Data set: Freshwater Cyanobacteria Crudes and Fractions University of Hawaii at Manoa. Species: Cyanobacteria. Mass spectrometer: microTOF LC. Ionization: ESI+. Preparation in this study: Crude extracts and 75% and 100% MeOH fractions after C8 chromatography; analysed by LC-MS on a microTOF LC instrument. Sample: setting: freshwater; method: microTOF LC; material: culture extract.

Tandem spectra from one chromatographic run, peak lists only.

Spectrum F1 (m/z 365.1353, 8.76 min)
**vs (above 60% of base peak)** 365.131
**s (25-60%)** 295.088, 277.073, 333.138
**m (5-25%)** 218.983, 311.174, 192.977, 235.168, 303.064, 249.070, 233.088, 268.066, 281.073, 300.040, 236.164, 245.072, 325.159, 359.243, 215.047, 223.096, 257.071, 362.156, 251.096, 319.927, 351.141, 225.100, 260.064, 279.110, 306.168, 343.172, 363.334, 280.112, 285.095, 246.044, 363.249, 263.002

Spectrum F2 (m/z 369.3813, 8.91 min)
**vs (above 60% of base peak)** 324.325
**s (25-60%)** 369.384
**m (5-25%)** 325.330
**w (below 5%)** 320.166, 367.302, 326.326, 345.171, 256.999, 288.051, 323.804, 357.224, 320.691, 249.131, 297.057, 366.324, 242.783, 331.210, 209.042, 267.299, 313.280, 215.871, 287.154, 365.878, 322.344, 285.127, 333.953, 270.938, 298.113, 309.972, 324.802, 325.016

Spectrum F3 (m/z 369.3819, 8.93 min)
**vs (above 60% of base peak)** 324.326
**s (25-60%)** 369.384
**m (5-25%)** 325.328
**w (below 5%)** 326.335, 328.085, 273.028, 357.187, 293.082, 300.163, 208.011, 263.012, 262.165, 338.957, 327.196

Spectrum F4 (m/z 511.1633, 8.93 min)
**vs (above 60% of base peak)** 511.157
**s (25-60%)** 431.097, 429.101
**m (5-25%)** 462.153, 274.152, 430.109, 260.023, 432.105, 250.128, 344.165, 471.274, 282.153, 472.165, 267.112, 270.991, 277.158, 336.205, 409.179, 433.110, 454.112, 493.255, 260.136, 261.118, 264.130, 341.085, 446.726, 509.339, 212.922, 249.946, 281.116, 404.791, 268.113, 425.205, 488.087, 507.299, 83.867

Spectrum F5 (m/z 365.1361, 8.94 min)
**vs (above 60% of base peak)** 324.326
**m (5-25%)** 333.778, 226.105, 243.071, 265.001, 219.049, 249.141, 348.911, 353.786, 303.208, 314.285, 347.674, 332.929, 342.134, 250.097, 255.041, 277.196, 208.159, 215.020, 326.178, 254.004, 283.161, 320.200, 228.209, 263.116, 323.999
**w (below 5%)** 219.917, 278.035

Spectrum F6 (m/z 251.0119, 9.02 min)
**vs (above 60% of base peak)** 251.012, 235.989, 237.989
**s (25-60%)** 236.994
**m (5-25%)** 217.044, 216.040, 155.829, 193.065, 221.034, 174.012, 199.864, 242.991
**w (below 5%)** 235.126

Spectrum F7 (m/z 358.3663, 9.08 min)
**vs (above 60% of base peak)** 358.367
**m (5-25%)** 301.146, 340.353, 229.115, 222.972, 232.835, 333.248, 281.843, 292.166, 262.021, 302.149
**w (below 5%)** 341.344, 287.187, 208.950, 251.036, 296.190, 303.142, 323.093, 241.166, 289.167, 257.122, 273.199, 330.989, 331.128, 339.310, 309.176, 287.068, 338.324, 342.251, 230.100, 290.893, 314.342, 276.146, 311.860, 325.319, 262.857

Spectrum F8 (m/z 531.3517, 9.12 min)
**vs (above 60% of base peak)** 531.349
**m (5-25%)** 529.313, 429.267, 251.010, 428.353, 301.145, 278.142, 250.067, 275.141, 245.082, 289.948, 489.327, 235.978, 529.811, 239.102, 484.278, 257.143, 276.221, 489.031, 277.090, 381.078, 402.168, 472.179, 477.164, 253.023, 407.054, 378.135, 419.180, 221.974
**w (below 5%)** 258.811, 308.963, 331.210, 389.789, 413.211, 264.151, 284.148

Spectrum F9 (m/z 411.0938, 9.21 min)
**vs (above 60% of base peak)** 340.111, 411.094
**s (25-60%)** 342.104, 278.194, 341.119
**m (5-25%)** 358.122, 343.116, 274.049, 272.057, 360.129, 367.125, 221.110, 262.165, 222.127, 371.160, 225.051, 338.102, 223.154, 280.169, 182.101, 264.051, 263.165, 208.118, 290.043, 184.105, 196.106, 196.982, 279.195, 265.043, 273.045, 356.995, 359.088, 180.076, 221.955, 275.040, 271.043

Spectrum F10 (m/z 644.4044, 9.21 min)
**vs (above 60% of base peak)** 644.408
**s (25-60%)** 349.192, 313.190, 544.987, 388.217, 641.801, 499.333
**m (5-25%)** 381.190, 577.145, 555.334, 341.238, 365.256, 460.191, 406.113, 422.083, 490.541, 573.598, 623.348, 302.166, 413.263, 451.291, 222.981, 334.128, 347.199, 515.371, 592.762, 357.055, 560.362, 563.309, 600.160, 328.200, 490.950, 590.251, 319.193, 419.167, 496.091

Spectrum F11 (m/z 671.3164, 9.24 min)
**vs (above 60% of base peak)** 278.194, 340.115, 367.119
**s (25-60%)** 358.115, 342.113, 194.095, 645.325, 279.197, 671.309
**m (5-25%)** 385.146, 387.128, 236.134, 368.118, 277.114, 417.017, 369.128, 181.087, 394.157, 417.785, 619.277, 644.316, 395.136, 288.045, 299.071, 322.932, 339.040, 452.077, 306.212, 381.240, 385.309, 466.172, 482.190, 530.281, 175.014, 589.275, 235.126

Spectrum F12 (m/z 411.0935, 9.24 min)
**vs (above 60% of base peak)** 340.112
**s (25-60%)** 342.110, 272.048, 341.116
**m (5-25%)** 358.118, 278.192, 208.112, 274.051, 359.133, 343.114, 360.127, 248.026, 273.047, 196.112, 275.050, 367.131, 194.100, 279.191, 371.167, 222.135, 262.160, 168.084, 210.122, 338.096, 182.092, 276.048, 235.136, 388.280, 184.111, 249.030, 278.031, 280.101, 411.089, 224.007, 229.099, 252.017

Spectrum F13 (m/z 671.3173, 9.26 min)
**vs (above 60% of base peak)** 340.111, 278.190
**s (25-60%)** 342.109, 367.124, 341.111, 358.124, 385.130, 369.120
**m (5-25%)** 671.314, 617.299, 644.311, 645.310, 368.122, 618.292, 279.193, 194.092, 263.167, 234.131, 619.304, 343.099, 370.121, 359.120, 387.122, 222.133, 396.145, 274.051, 284.084, 558.628, 473.204, 493.892, 538.844, 595.544, 276.984, 292.054, 333.115, 343.774

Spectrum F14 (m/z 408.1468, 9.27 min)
**vs (above 60% of base peak)** 340.111
**s (25-60%)** 341.116
**m (5-25%)** 342.109, 272.049, 358.119, 278.193, 274.046, 279.197, 276.170, 360.121, 273.049, 367.122, 208.110
**w (below 5%)** 369.119, 262.152, 246.033, 248.037, 385.134, 209.107, 219.105, 194.098, 220.116, 338.087, 262.027, 359.131, 196.115, 343.120, 250.151, 179.058, 263.157, 292.063, 167.078, 260.146, 291.056, 330.201, 261.132

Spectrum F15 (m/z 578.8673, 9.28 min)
**vs (above 60% of base peak)** 578.869
**m (5-25%)** 329.171, 493.255, 297.904, 295.105, 347.199, 377.095, 335.142, 387.276, 555.003, 302.199, 339.251, 301.111, 461.286, 517.109, 507.141, 529.034, 575.859, 337.691, 338.008, 375.672, 444.223, 446.214, 455.172, 490.287, 510.376, 515.038, 346.997, 544.809, 559.457, 293.923, 576.349, 538.119, 542.728, 353.103, 411.231

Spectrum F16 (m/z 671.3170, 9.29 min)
**vs (above 60% of base peak)** 340.114, 367.124, 278.191
**s (25-60%)** 342.109, 358.118, 644.300, 369.122
**m (5-25%)** 385.132, 279.191, 359.127, 368.129, 341.114, 671.324, 617.295, 645.318, 619.286, 360.118, 194.095, 272.050, 618.308, 394.127, 274.044, 387.133, 646.309, 246.030, 208.110, 236.147, 620.277, 196.115, 361.113, 647.308, 370.128, 209.118
**w (below 5%)** 235.140, 319.220, 371.158

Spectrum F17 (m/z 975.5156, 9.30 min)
**vs (above 60% of base peak)** 671.316
**s (25-60%)** 367.125, 672.326, 340.113, 644.303, 278.190, 673.317, 385.132
**m (5-25%)** 674.324, 342.111, 645.314, 369.118, 646.308, 358.122, 394.135, 368.127, 617.296, 279.191, 360.122, 194.095, 386.137, 341.116, 387.136, 647.299
**w (below 5%)** 343.109, 618.303, 370.128, 395.134, 343.196, 954.493, 388.137, 619.298, 396.124, 236.142, 359.125, 397.131

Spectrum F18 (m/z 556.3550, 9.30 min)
**vs (above 60% of base peak)** 556.350
**m (5-25%)** 553.307, 294.131, 474.203, 493.099, 267.112, 320.235, 369.238, 389.235, 483.171, 541.362, 550.014, 452.511, 270.110, 277.239, 386.160, 406.051, 475.272, 501.363, 287.943, 380.096, 387.087, 482.120, 318.219, 329.055, 453.257, 491.269, 528.931, 350.151, 456.043, 553.173, 243.926, 298.113, 332.220, 382.361, 533.810

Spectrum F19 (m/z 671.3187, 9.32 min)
**vs (above 60% of base peak)** 340.113, 367.123, 278.191
**s (25-60%)** 342.108
**m (5-25%)** 358.121, 644.304, 369.120, 385.137, 341.117, 360.117, 194.096, 617.293, 368.125, 671.323, 387.134, 370.122, 646.305, 618.300, 645.313, 359.133, 279.195, 619.302, 272.048, 394.131
**w (below 5%)** 222.126, 280.197, 388.137, 647.314, 236.146, 196.106, 195.096, 223.134, 343.130, 397.129, 633.110, 274.049

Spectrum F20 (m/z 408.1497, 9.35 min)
**vs (above 60% of base peak)** 340.114
**s (25-60%)** 272.049, 342.112, 358.119, 278.194, 341.115
**m (5-25%)** 194.097, 367.124, 246.031, 208.110, 360.120, 274.048, 359.133, 385.131, 290.066, 209.114, 343.114, 338.097, 234.127
**w (below 5%)** 368.124, 387.118, 276.049, 168.077, 180.076, 247.032, 263.162, 370.126, 196.113, 276.182, 220.107, 264.050, 277.175, 369.108, 182.087, 251.006, 283.096

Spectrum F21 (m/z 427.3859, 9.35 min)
**vs (above 60% of base peak)** 324.323
**s (25-60%)** 325.322
**m (5-25%)** 331.221, 319.676, 311.050, 290.143, 311.293, 340.132, 383.159, 409.436, 352.050, 191.078, 257.153, 235.126, 276.920, 326.339, 206.067, 354.134, 272.104, 344.212, 350.186, 269.178, 409.184
**w (below 5%)** 292.134, 352.145, 364.939, 424.141, 231.980, 233.059, 277.292, 406.231, 231.078, 404.268, 288.030, 309.198, 341.250

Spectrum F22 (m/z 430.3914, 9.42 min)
**vs (above 60% of base peak)** 311.296
**m (5-25%)** 312.297, 324.324, 430.387, 289.167, 371.189, 261.918, 368.895, 303.186, 185.167, 260.033, 301.172, 331.233, 327.173, 428.287, 292.057, 330.166, 349.197, 202.868, 329.136, 372.282
**w (below 5%)** 179.009, 304.942, 389.185, 310.163, 290.198, 348.280, 367.232, 247.092, 287.197, 313.292, 314.217, 245.072, 345.182, 311.917, 339.956

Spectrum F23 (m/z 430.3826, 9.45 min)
**vs (above 60% of base peak)** 311.295
**s (25-60%)** 312.299
**m (5-25%)** 371.180, 342.251, 374.130, 331.202, 399.195, 346.178, 285.170, 202.260, 278.003, 249.080, 262.992, 372.245, 409.303, 428.265, 276.115, 333.255, 324.320, 347.222, 240.059, 407.311, 283.279, 341.144, 391.288, 412.949, 415.131, 295.203, 346.344, 359.275, 369.226, 264.140, 325.319, 428.379, 257.143, 389.977

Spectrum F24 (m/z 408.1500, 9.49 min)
**vs (above 60% of base peak)** 340.111
**s (25-60%)** 342.114, 278.191
**m (5-25%)** 262.161, 358.119, 194.095, 341.115, 274.050, 360.121, 272.047, 369.127, 276.171, 367.126, 196.115, 208.113, 246.034, 223.136, 368.129, 279.192, 277.177, 263.164, 184.111, 207.105, 273.051, 210.130, 235.137, 236.148, 264.161, 290.057, 381.136, 259.037, 222.130, 320.680, 221.125, 250.158, 299.104

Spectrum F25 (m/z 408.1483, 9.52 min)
**vs (above 60% of base peak)** 340.108, 278.191
**s (25-60%)** 358.125, 223.135, 276.178, 222.127, 342.107, 208.114, 262.158, 367.115, 207.111
**m (5-25%)** 277.175, 279.197, 343.113, 194.102, 236.144, 272.054, 360.125, 341.107, 167.078, 182.096, 316.073, 263.161, 391.275, 261.155, 221.110, 158.089, 395.042, 288.041, 234.127, 246.031, 180.085, 209.120, 329.183, 359.126, 208.011

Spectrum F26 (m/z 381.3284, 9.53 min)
**vs (above 60% of base peak)** 381.325
**s (25-60%)** 277.186, 293.104
**m (5-25%)** 214.973, 251.925, 345.265, 225.042, 315.167, 342.204, 379.127, 240.207, 365.299, 217.072, 294.142, 314.918, 299.115, 366.219, 346.273, 352.253, 359.815, 375.252, 186.097, 331.221, 268.113, 205.062, 326.205, 322.005, 362.205, 295.937, 340.214, 363.141, 313.201, 320.007, 321.879, 223.925, 295.083

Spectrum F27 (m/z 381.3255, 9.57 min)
**vs (above 60% of base peak)** 381.331
**s (25-60%)** 235.929, 360.242
**m (5-25%)** 361.974, 320.349, 250.067, 261.093, 317.969, 339.122, 223.096, 245.222, 335.212, 337.199, 369.248, 377.243, 324.309, 332.220, 334.151, 351.799, 363.312, 338.160, 252.867, 267.185, 232.077, 311.185, 316.187, 333.255, 295.127, 302.143, 321.125, 341.156, 297.156, 316.924, 361.247, 327.346, 331.128

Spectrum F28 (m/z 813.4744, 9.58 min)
**vs (above 60% of base peak)** 813.468
**s (25-60%)** 561.362
**m (5-25%)** 321.079, 370.170, 513.722, 555.394, 620.011, 756.522, 543.678, 562.361, 509.555, 775.363, 593.197, 445.083, 559.940, 449.154, 312.176, 550.238, 302.210, 410.275, 476.065, 500.787, 506.237, 588.162, 589.136, 718.372, 363.224, 548.117, 743.516, 810.198, 309.142, 431.273, 500.245, 606.922, 739.160, 271.096

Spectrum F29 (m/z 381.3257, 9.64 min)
**vs (above 60% of base peak)** 381.327
**m (5-25%)** 360.245, 333.220, 345.265, 351.297, 310.938, 338.336, 260.095, 314.206, 319.243, 331.221, 253.131, 339.345, 334.862, 265.936, 364.319, 365.301, 204.952, 265.188, 319.095, 353.954, 363.346, 304.831, 361.247, 377.255
**w (below 5%)** 293.148, 207.084, 298.190, 347.285, 378.247, 342.287, 199.054, 348.268

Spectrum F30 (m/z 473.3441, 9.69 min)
**vs (above 60% of base peak)** 473.343
**m (5-25%)** 307.217, 366.000, 180.008, 298.950, 331.314, 369.741, 370.109, 363.176
**w (below 5%)** 352.121, 401.287, 417.225, 305.198, 369.949, 434.284, 354.230, 409.153, 278.886, 285.009, 257.010, 397.885, 409.333, 284.105, 278.184, 357.224, 405.178, 433.328, 371.176, 425.166, 451.291, 255.082, 297.871, 285.138, 387.163, 389.273, 332.057
